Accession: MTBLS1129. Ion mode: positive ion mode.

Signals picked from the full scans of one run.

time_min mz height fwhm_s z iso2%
4.14 591.047 1.4e4 2 - -
4.14 592.190 1.3e4 2 - -
4.14 597.195 1.2e4 2 - -
4.14 883.775 1.2e4 2 - -
4.14 894.779 1.1e4 1 - -
4.14 604.698 1.1e4 2 - -
4.14 886.515 8.5e3 1 - -
4.14 711.413 8.4e3 1 - -
4.14 711.813 8.4e3 1 - -
4.14 718.049 7.7e3 2 - -
4.14 606.847 6.1e3 1 - -
4.14 265.163 6.1e3 5 - -
4.14 721.421 5.9e3 2 - -
4.15 717.652 2.9e4 2 - -
4.15 602.369 2.9e4 2 3 -
4.15 727.447 2.9e4 2 - -
4.15 719.437 2.3e4 2 - -
4.15 903.311 2.1e4 2 2 -
4.15 892.554 2.1e4 2 - -
4.15 718.840 2.1e4 2 1 -
4.15 893.547 2.1e4 2 2 -
4.15 728.438 2.0e4 2 - -
4.15 717.853 2.0e4 2 - -
4.15 726.657 1.9e4 2 - -
4.15 727.645 1.9e4 2 - -
4.15 603.197 1.9e4 1 3 -
4.15 605.704 1.8e4 3 3 -
4.15 599.697 1.8e4 2 - -
4.15 591.360 1.7e4 3 3 -
4.15 719.237 1.6e4 2 - -
4.15 905.789 1.2e4 2 - -
4.15 601.380 1.2e4 1 - -
4.15 612.203 9.5e3 2 - -
4.15 613.853 9.5e3 2 2 -
4.15 600.050 8.2e3 1 - -
4.15 905.538 7.4e3 1 2 -
4.15 726.855 6.9e3 2 - -
4.15 717.448 3.4e4 2 - -
4.15 617.377 3.4e4 2 - -
4.15 727.246 3.3e4 2 - -
